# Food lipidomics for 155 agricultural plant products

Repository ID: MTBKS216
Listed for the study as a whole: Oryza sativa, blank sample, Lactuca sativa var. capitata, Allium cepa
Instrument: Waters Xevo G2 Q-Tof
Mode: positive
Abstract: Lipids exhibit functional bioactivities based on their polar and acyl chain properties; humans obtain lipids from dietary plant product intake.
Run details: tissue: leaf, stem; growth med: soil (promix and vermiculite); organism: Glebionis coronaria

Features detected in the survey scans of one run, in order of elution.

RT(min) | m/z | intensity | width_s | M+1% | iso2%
8.36 | 169.134 | 5.6e2 | 19 | - | -
8.36 | 901.780 | 4.1e2 | 5 | - | -
8.36 | 690.499 | 9.0e2 | 3 | - | -
8.36 | 873.750 | 3.4e2 | 2 | - | -
8.36 | 965.813 | 3.3e2 | 2 | - | -
8.36 | 967.833 | 3.3e2 | 3 | - | -
8.36 | 927.828 | 3.3e2 | 3 | - | -
8.37 | 538.433 | 7.9e2 | 1 | - | -
8.37 | 712.491 | 7.6e2 | 13 | - | -
8.37 | 190.958 | 6.2e2 | 8 | - | -
8.37 | 128.105 | 3.4e2 | 1 | - | -
8.37 | 695.472 | 5.0e2 | 2 | - | -
8.38 | 864.778 | 6.0e2 | 2 | - | -
8.38 | 825.036 | 5.1e2 | 1 | - | -
8.38 | 893.551 | 4.4e2 | 5 | - | -
8.38 | 129.100 | 3.0e2 | 7 | - | -
8.38 | 823.768 | 5.9e2 | 3 | - | -
8.38 | 784.560 | 5.0e2 | 2 | - | -
8.38 | 697.474 | 3.4e2 | 2 | - | -
8.38 | 863.784 | 3.3e2 | 4 | - | -
8.39 | 939.803 | 5.3e2 | 2 | - | -
8.39 | 941.832 | 4.1e2 | 2 | - | -
8.39 | 696.464 | 3.8e2 | 3 | - | -
8.39 | 279.160 | 3.6e2 | 2 | - | -
8.39 | 719.461 | 3.2e2 | 4 | - | -
8.39 | 767.660 | 3.2e2 | 3 | - | -
8.39 | 708.694 | 3.0e2 | 1 | - | -
8.39 | 762.715 | 4.8e2 | 2 | - | -
8.39 | 865.805 | 3.6e2 | 2 | - | -
8.39 | 1111.928 | 3.4e2 | 5 | - | -
8.39 | 1110.939 | 3.4e2 | 3 | - | -
8.40 | 1083.724 | 8.7e2 | 2 | - | -
8.40 | 872.576 | 1.4e3 | 25 | - | -
8.40 | 997.880 | 5.6e2 | 3 | - | -
8.40 | 409.382 | 5.3e2 | 1 | - | -
8.40 | 747.609 | 5.1e2 | 2 | - | -
8.40 | 926.792 | 4.7e2 | 2 | - | -
8.40 | 1204.330 | 4.0e2 | 5 | - | -
8.40 | 1038.921 | 3.2e2 | 2 | - | -
8.41 | 977.827 | 1.2e3 | 3 | 44 | -
8.41 | 864.800 | 7.3e2 | 2 | - | -
8.41 | 973.860 | 7.0e2 | 4 | - | -
8.41 | 999.803 | 3.8e2 | 5 | - | -
8.41 | 977.790 | 8.3e2 | 2 | - | -
8.41 | 712.501 | 6.4e2 | 2 | - | -
8.41 | 1022.883 | 4.9e2 | 2 | - | -
8.41 | 716.519 | 4.8e2 | 4 | - | -
8.41 | 1008.872 | 3.8e2 | 3 | - | -
8.41 | 691.520 | 3.7e2 | 2 | - | -
8.41 | 535.438 | 3.7e2 | 4 | - | -
8.42 | 924.808 | 1.3e3 | 2 | - | -
8.42 | 1086.733 | 6.2e2 | 6 | - | -
8.42 | 780.560 | 4.4e2 | 4 | - | -
8.42 | 169.130 | 3.7e2 | 2 | - | -
8.42 | 872.590 | 8.3e2 | 3 | - | -
8.42 | 171.150 | 5.5e2 | 3 | - | -
8.42 | 912.778 | 5.2e2 | 2 | - | -
8.42 | 873.559 | 4.5e2 | 1 | - | -
8.42 | 1065.922 | 3.7e2 | 2 | 65 | -
8.42 | 759.582 | 3.6e2 | 2 | 72 | -
8.43 | 750.624 | 1.3e3 | 3 | - | -
8.43 | 749.630 | 1.3e3 | 4 | - | -
8.43 | 886.785 | 1.0e3 | 4 | - | -
8.43 | 207.156 | 4.5e2 | 2 | - | -
8.43 | 1205.334 | 4.5e2 | 5 | - | -
8.43 | 976.792 | 4.2e2 | 2 | - | -
8.43 | 1206.322 | 3.9e2 | 4 | - | -
8.43 | 751.637 | 3.6e2 | 4 | - | -
8.43 | 762.704 | 3.6e2 | 2 | - | -
8.43 | 927.826 | 3.4e2 | 3 | - | -
8.43 | 865.788 | 3.1e2 | 3 | - | -
8.43 | 429.380 | 4.1e2 | 2 | - | -
8.43 | 810.755 | 4.0e2 | 2 | - | -
8.43 | 1000.819 | 3.7e2 | 5 | - | -
8.43 | 149.025 | 9.1e2 | 7 | - | -
8.43 | 972.858 | 8.4e2 | 3 | - | -
8.43 | 1023.895 | 4.0e2 | 2 | - | -
8.43 | 1065.891 | 3.1e2 | 3 | - | -
8.44 | 887.792 | 7.8e2 | 6 | - | -
8.44 | 129.103 | 5.2e2 | 12 | - | -
8.44 | 876.783 | 4.8e2 | 1 | - | -
8.44 | 125.105 | 3.9e2 | 6 | - | -
8.44 | 139.125 | 3.8e2 | 8 | - | -
8.44 | 538.442 | 3.9e2 | 5 | - | -
8.44 | 338.347 | 3.8e2 | 2 | - | -
8.44 | 912.817 | 3.6e2 | 4 | - | -
8.45 | 893.540 | 1.0e3 | 3 | - | -
8.45 | 1064.895 | 3.6e2 | 3 | - | -
8.46 | 338.335 | 4.8e2 | 4 | - | -
8.46 | 169.136 | 4.0e2 | 2 | - | -
8.46 | 774.724 | 3.8e2 | 4 | - | -
8.46 | 766.658 | 3.1e2 | 5 | - | -
8.46 | 155.120 | 3.0e2 | 3 | - | -
8.47 | 918.820 | 9.1e2 | 6 | - | -
8.47 | 904.833 | 3.1e2 | 2 | - | -
8.48 | 853.726 | 1.3e3 | 4 | 65 | -
8.48 | 537.436 | 1.2e3 | 9 | - | -
8.48 | 894.539 | 6.4e2 | 14 | - | -
8.48 | 873.585 | 4.8e2 | 9 | - | -
8.48 | 837.765 | 3.8e2 | 4 | - | -
8.48 | 919.809 | 3.8e2 | 7 | - | -
8.48 | 912.797 | 3.2e2 | 4 | - | -
8.49 | 891.793 | 1.4e3 | 5 | - | -
8.49 | 170.130 | 1.1e3 | 12 | - | -
8.49 | 537.449 | 8.8e2 | 4 | - | -
8.49 | 964.850 | 8.7e2 | 3 | 54 | -
8.49 | 863.798 | 3.2e2 | 4 | - | -
8.49 | 756.536 | 3.2e2 | 10 | - | -
8.50 | 714.504 | 1.1e3 | 14 | - | -
8.50 | 690.489 | 7.0e2 | 6 | - | -
8.50 | 892.809 | 4.3e2 | 3 | - | -
8.50 | 149.019 | 4.2e2 | 3 | - | -
8.51 | 907.525 | 4.4e2 | 7 | - | -
8.52 | 190.956 | 4.5e2 | 5 | - | -
8.52 | 535.432 | 4.5e2 | 5 | - | -
8.52 | 810.754 | 4.4e2 | 7 | - | -
8.54 | 715.508 | 4.9e2 | 3 | - | -
8.54 | 990.878 | 4.4e2 | 5 | - | -
8.54 | 241.206 | 3.9e2 | 6 | - | -
8.55 | 879.754 | 5.0e2 | 3 | 49 | -
8.56 | 149.022 | 7.6e2 | 3 | - | -
8.56 | 169.132 | 4.9e2 | 7 | - | -
8.56 | 545.506 | 4.7e2 | 6 | 32 | -
8.56 | 852.800 | 3.6e2 | 5 | - | -
8.56 | 802.706 | 3.0e2 | 3 | - | -
8.57 | 632.634 | 9.9e2 | 5 | - | -
8.57 | 669.614 | 9.0e2 | 4 | - | -
8.57 | 695.455 | 5.5e2 | 12 | - | -
8.57 | 880.735 | 3.9e2 | 3 | - | -
8.57 | 763.733 | 3.5e2 | 5 | - | -
8.58 | 764.743 | 5.1e2 | 2 | - | -
8.58 | 944.844 | 4.1e2 | 6 | - | -
8.58 | 728.674 | 1.3e3 | 2 | 35 | -
8.58 | 727.669 | 1.2e3 | 5 | - | -
8.58 | 944.830 | 5.2e2 | 3 | - | -
8.58 | 279.150 | 4.4e2 | 3 | - | -
8.58 | 139.121 | 4.0e2 | 2 | - | -
8.58 | 808.564 | 3.5e2 | 3 | - | -
8.59 | 633.641 | 6.8e2 | 4 | - | -
8.59 | 710.676 | 5.6e2 | 3 | - | -
8.59 | 782.566 | 5.1e2 | 7 | - | -
8.59 | 575.496 | 4.7e2 | 2 | - | -
8.59 | 808.546 | 4.7e2 | 2 | - | -
8.59 | 928.840 | 3.4e2 | 5 | - | -
8.59 | 756.693 | 3.1e2 | 2 | - | -
8.60 | 873.572 | 4.8e2 | 6 | - | -
8.60 | 780.544 | 4.5e2 | 9 | 73 | -
8.60 | 784.563 | 3.5e2 | 2 | - | -
8.60 | 712.661 | 3.2e2 | 3 | 58 | -
8.60 | 728.685 | 8.9e2 | 2 | - | -
8.60 | 916.830 | 6.0e2 | 3 | - | -
8.60 | 915.547 | 3.5e2 | 2 | - | -
8.61 | 690.504 | 1.2e3 | 15 | 42 | -
8.61 | 758.561 | 9.0e2 | 2 | - | -
8.61 | 996.870 | 6.3e2 | 4 | - | -
8.61 | 199.165 | 3.8e2 | 1 | - | -
8.61 | 905.771 | 3.3e2 | 2 | - | -
8.61 | 704.627 | 4.3e2 | 1 | - | -
8.61 | 782.545 | 4.2e2 | 2 | - | -
8.61 | 959.837 | 3.2e2 | 3 | - | -
8.62 | 409.379 | 1.1e3 | 5 | - | -
8.62 | 715.496 | 6.8e2 | 2 | 36 | -
8.62 | 893.526 | 4.7e2 | 1 | - | -
8.62 | 921.727 | 4.0e2 | 3 | - | -
8.62 | 1425.000 | 3.2e2 | 2 | - | -
8.62 | 994.867 | 1.3e3 | 5 | 93 | -
8.62 | 118.086 | 3.4e2 | 1 | - | -
8.62 | 1036.893 | 5.3e2 | 3 | - | -
8.62 | 1035.883 | 5.0e2 | 3 | - | -
8.62 | 395.364 | 3.9e2 | 1 | - | -
8.62 | 756.556 | 3.6e2 | 3 | - | -
8.62 | 128.107 | 3.6e2 | 2 | - | -
8.63 | 1041.890 | 4.9e2 | 1 | - | -
8.63 | 780.553 | 3.5e2 | 2 | - | -
8.63 | 903.794 | 3.2e2 | 2 | - | -
8.63 | 994.824 | 9.1e2 | 3 | - | -
8.63 | 190.955 | 8.1e2 | 3 | - | -
8.63 | 943.846 | 7.1e2 | 4 | - | -
8.63 | 111.091 | 3.6e2 | 6 | - | -
8.63 | 1424.977 | 3.5e2 | 2 | - | -
8.64 | 537.441 | 1.1e3 | 9 | - | -
8.64 | 169.133 | 6.0e2 | 4 | - | -
8.64 | 784.546 | 3.7e2 | 2 | - | -
8.65 | 188.959 | 5.1e2 | 3 | - | -
8.65 | 1030.903 | 3.8e2 | 2 | - | -
8.65 | 758.589 | 3.5e2 | 2 | - | -
8.65 | 691.506 | 5.8e2 | 1 | - | -
8.65 | 575.507 | 4.7e2 | 4 | - | -
8.65 | 971.845 | 3.5e2 | 3 | - | -
8.65 | 125.108 | 3.0e2 | 3 | - | -
8.66 | 929.837 | 3.5e2 | 3 | - | -
8.66 | 746.678 | 2.9e2 | 2 | - | -
8.66 | 944.841 | 3.6e2 | 3 | - | -
8.66 | 800.751 | 3.3e2 | 1 | - | -
8.66 | 759.588 | 3.1e2 | 2 | - | -
8.67 | 149.930 | 9.8e2 | 27 | - | -
8.67 | 927.822 | 9.2e2 | 2 | - | -
8.67 | 784.574 | 7.1e2 | 1 | 49 | -
8.67 | 1123.952 | 3.2e2 | 3 | - | -
8.67 | 758.570 | 5.9e2 | 5 | - | -
